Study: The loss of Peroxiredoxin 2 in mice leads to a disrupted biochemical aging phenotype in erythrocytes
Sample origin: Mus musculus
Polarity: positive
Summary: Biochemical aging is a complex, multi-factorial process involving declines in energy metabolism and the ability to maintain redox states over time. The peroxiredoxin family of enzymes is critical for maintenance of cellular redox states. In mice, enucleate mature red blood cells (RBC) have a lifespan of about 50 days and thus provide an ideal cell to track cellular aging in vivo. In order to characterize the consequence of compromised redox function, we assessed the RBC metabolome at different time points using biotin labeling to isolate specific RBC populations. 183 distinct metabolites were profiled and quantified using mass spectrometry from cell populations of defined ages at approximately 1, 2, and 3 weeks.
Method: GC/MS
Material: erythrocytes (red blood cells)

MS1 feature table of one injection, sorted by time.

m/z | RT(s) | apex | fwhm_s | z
341.9 | 812 | 7.5e4 | 2 | -
269.0 | 813 | 7.4e4 | 1 | -
280.3 | 813 | 8.2e4 | 2 | -
355.1 | 813 | 7.0e4 | 4 | -
342.0 | 814 | 7.5e4 | 3 | -
148.2 | 815 | 9.9e4 | 6 | -
340.7 | 816 | 8.6e4 | 2 | -
355.0 | 816 | 7.0e4 | 2 | 1
221.0 | 816 | 1.2e5 | 3 | -
74.5 | 816 | 1.5e5 | 2 | -
299.0 | 817 | 1.0e5 | 2 | -
429.2 | 817 | 9.0e4 | 3 | -
131.2 | 817 | 8.1e4 | 4 | -
203.3 | 817 | 1.8e5 | 1 | -
251.1 | 817 | 7.9e4 | 1 | -
55.0 | 817 | 7.1e4 | 4 | -
267.0 | 817 | 1.3e5 | 2 | -
129.1 | 817 | 7.4e4 | 3 | -
116.9 | 818 | 8.6e4 | 1 | -
132.7 | 818 | 1.1e5 | 4 | -
177.1 | 818 | 1.0e5 | 1 | -
325.0 | 818 | 7.4e4 | 1 | -
204.3 | 819 | 1.2e5 | 1 | -
205.3 | 819 | 1.1e5 | 4 | -
217.3 | 819 | 7.2e4 | 2 | -
280.5 | 819 | 9.8e4 | 2 | -
190.7 | 820 | 7.9e4 | 1 | -
74.9 | 820 | 2.0e5 | 2 | -
96.1 | 820 | 1.4e5 | 7 | -
72.2 | 820 | 1.3e5 | 2 | -
327.1 | 820 | 9.0e4 | 2 | -
326.3 | 820 | 7.0e4 | 1 | -
283.0 | 821 | 7.7e4 | 2 | -
205.9 | 821 | 7.4e4 | 2 | -
192.1 | 821 | 6.8e4 | 3 | -
377.2 | 822 | 1.1e5 | 2 | 1
206.3 | 823 | 2.2e5 | 4 | -
325.0 | 823 | 1.3e5 | 3 | -
203.8 | 823 | 8.6e4 | 2 | -
96.0 | 824 | 1.3e5 | 2 | -
119.1 | 824 | 7.1e4 | 1 | -
149.1 | 824 | 7.5e4 | 3 | -
267.3 | 824 | 7.1e4 | 3 | -
205.7 | 824 | 9.1e4 | 2 | -
74.1 | 825 | 1.2e5 | 6 | -
117.0 | 825 | 7.4e4 | 3 | -
72.5 | 825 | 2.6e5 | 3 | -
146.3 | 825 | 7.4e4 | 5 | -
77.1 | 826 | 8.2e4 | 2 | -
327.0 | 826 | 1.0e5 | 3 | -
221.0 | 826 | 8.0e4 | 4 | -
280.4 | 826 | 7.0e4 | 2 | -
204.3 | 826 | 7.1e4 | 4 | -
55.1 | 827 | 8.5e4 | 1 | -
116.9 | 827 | 8.1e4 | 3 | -
205.1 | 828 | 1.2e5 | 1 | -
146.1 | 828 | 7.3e4 | 2 | -
72.0 | 828 | 9.9e4 | 2 | -
96.3 | 828 | 9.0e4 | 2 | -
192.3 | 828 | 8.9e4 | 4 | -
429.2 | 828 | 8.5e4 | 5 | -
343.2 | 828 | 6.9e4 | 3 | -
221.3 | 829 | 1.2e5 | 2 | -
77.1 | 829 | 1.0e5 | 2 | -
340.6 | 829 | 7.7e4 | 2 | -
267.1 | 829 | 1.1e5 | 8 | -
205.6 | 829 | 8.4e4 | 1 | -
311.3 | 830 | 1.7e5 | 2 | 1
148.2 | 830 | 8.7e4 | 7 | -
283.2 | 831 | 2.7e5 | 2 | 1
55.1 | 831 | 1.3e5 | 3 | -
131.2 | 831 | 1.1e5 | 2 | -
72.2 | 831 | 1.0e5 | 2 | -
268.1 | 831 | 8.0e4 | 1 | -
69.2 | 831 | 7.5e4 | 3 | -
116.2 | 831 | 7.5e4 | 2 | -
96.1 | 831 | 1.2e5 | 4 | -
144.2 | 831 | 1.1e5 | 1 | -
190.5 | 831 | 9.2e4 | 1 | -
57.1 | 831 | 7.1e4 | 5 | -
129.1 | 832 | 1.1e5 | 3 | -
266.8 | 832 | 7.6e4 | 2 | -
206.2 | 832 | 2.2e5 | 2 | -
93.0 | 832 | 1.1e5 | 2 | -
95.3 | 832 | 8.3e4 | 1 | -
193.1 | 832 | 1.6e5 | 5 | -
192.0 | 833 | 8.8e4 | 3 | -
132.8 | 833 | 1.2e5 | 3 | -
429.2 | 834 | 1.1e5 | 6 | -
221.2 | 835 | 1.5e5 | 4 | -
327.1 | 835 | 1.1e5 | 3 | -
71.4 | 835 | 9.5e4 | 1 | -
117.0 | 835 | 7.5e4 | 6 | -
204.2 | 835 | 1.0e5 | 2 | -
146.6 | 835 | 1.7e5 | 1 | -
280.6 | 836 | 1.6e5 | 3 | -
205.4 | 836 | 1.0e5 | 2 | -
309.4 | 836 | 9.5e4 | 3 | -
327.2 | 836 | 8.5e4 | 2 | -
129.2 | 836 | 8.4e4 | 2 | -
313.5 | 836 | 6.8e4 | 3 | -
190.7 | 836 | 1.2e5 | 3 | -
192.5 | 837 | 7.7e4 | 4 | -
299.4 | 837 | 1.2e5 | 1 | -
205.7 | 838 | 1.2e5 | 2 | -
71.6 | 838 | 7.9e4 | 1 | -
267.1 | 838 | 1.4e5 | 1 | -
93.1 | 838 | 8.1e4 | 3 | -
145.1 | 838 | 7.2e4 | 6 | -
133.1 | 839 | 1.8e5 | 5 | -
300.2 | 839 | 7.9e4 | 1 | -
415.3 | 839 | 8.9e4 | 1 | -
146.3 | 840 | 8.8e4 | 2 | -
190.2 | 840 | 7.0e4 | 2 | -
132.6 | 840 | 1.0e5 | 1 | -
280.4 | 840 | 9.4e4 | 2 | -
205.4 | 841 | 1.2e5 | 3 | -
204.5 | 841 | 7.7e4 | 3 | -
57.1 | 841 | 6.9e4 | 1 | -
149.1 | 841 | 1.1e5 | 3 | -
205.9 | 841 | 1.1e5 | 2 | -
279.2 | 842 | 7.9e4 | 1 | -
205.1 | 842 | 9.4e4 | 5 | -
192.2 | 842 | 1.1e5 | 4 | -
206.3 | 843 | 2.8e5 | 8 | -
251.1 | 843 | 7.2e4 | 1 | -
95.3 | 843 | 9.0e4 | 3 | -
146.1 | 843 | 7.1e4 | 2 | -
282.3 | 844 | 1.9e5 | 4 | -
355.1 | 844 | 1.2e5 | 3 | -
265.2 | 844 | 7.8e4 | 2 | -
81.2 | 844 | 6.9e4 | 2 | -
190.7 | 844 | 1.1e5 | 2 | -
204.1 | 844 | 8.5e4 | 2 | -
129.1 | 844 | 8.2e4 | 3 | -
430.2 | 846 | 7.0e4 | 2 | -
340.2 | 846 | 7.1e4 | 2 | -
93.1 | 846 | 8.4e4 | 2 | -
282.9 | 846 | 7.9e4 | 1 | -
148.0 | 846 | 9.3e4 | 1 | -
249.1 | 847 | 7.8e4 | 2 | -
328.1 | 847 | 8.5e4 | 1 | -
343.1 | 847 | 8.4e4 | 3 | -
135.1 | 847 | 1.0e5 | 3 | -
211.0 | 847 | 7.1e4 | 1 | -
204.8 | 848 | 1.1e5 | 3 | -
429.1 | 848 | 1.1e5 | 5 | -
280.3 | 848 | 7.4e4 | 2 | -
415.1 | 849 | 6.8e4 | 4 | -
57.2 | 849 | 7.4e4 | 8 | -
192.2 | 849 | 1.2e5 | 3 | -
89.0 | 849 | 7.0e4 | 2 | -
205.4 | 850 | 1.4e5 | 2 | -
326.1 | 850 | 7.0e4 | 2 | -
71.9 | 850 | 8.9e4 | 2 | -
69.0 | 850 | 8.3e4 | 3 | -
249.1 | 850 | 8.3e4 | 1 | -
95.2 | 851 | 8.0e4 | 1 | -
340.2 | 851 | 8.5e4 | 2 | -
145.3 | 851 | 8.0e4 | 3 | -
146.3 | 851 | 1.0e5 | 2 | -
96.9 | 851 | 7.0e4 | 2 | -
239.1 | 851 | 6.8e4 | 1 | -
206.0 | 852 | 1.7e5 | 7 | -
355.2 | 852 | 1.7e5 | 2 | -
356.1 | 852 | 8.2e4 | 2 | -
327.4 | 852 | 7.2e4 | 1 | -
74.7 | 852 | 1.4e5 | 2 | -
55.1 | 852 | 8.8e4 | 3 | -
59.1 | 852 | 7.2e4 | 4 | -
280.2 | 853 | 1.1e5 | 2 | -
192.4 | 853 | 8.5e4 | 1 | -
315.2 | 854 | 3.4e5 | 1 | -
230.2 | 854 | 2.6e5 | 1 | -
299.2 | 854 | 2.4e5 | 2 | -
258.3 | 854 | 2.4e5 | 1 | 1
316.1 | 854 | 1.2e5 | 1 | -
210.2 | 854 | 1.2e5 | 1 | -
217.6 | 854 | 1.1e5 | 2 | -
131.3 | 854 | 9.9e4 | 1 | -
317.1 | 854 | 9.5e4 | 1 | -
243.0 | 854 | 8.8e4 | 1 | -
217.1 | 854 | 8.5e4 | 1 | 1
115.2 | 854 | 8.4e4 | 1 | -
211.0 | 854 | 8.2e4 | 3 | -
268.3 | 854 | 7.8e4 | 2 | -
279.0 | 854 | 6.9e4 | 1 | -
146.5 | 854 | 1.7e5 | 1 | -
148.1 | 854 | 1.2e5 | 14 | -
300.1 | 854 | 1.2e5 | 1 | -
117.0 | 854 | 9.9e4 | 3 | -
135.0 | 854 | 9.4e4 | 2 | -
415.2 | 854 | 7.2e4 | 1 | -
163.2 | 855 | 8.0e4 | 2 | -
71.1 | 855 | 8.1e4 | 2 | -
129.6 | 856 | 6.8e4 | 2 | -
67.1 | 856 | 8.5e4 | 2 | -
356.1 | 856 | 8.6e4 | 2 | -
357.2 | 856 | 6.8e4 | 2 | -
96.0 | 856 | 2.0e5 | 9 | -
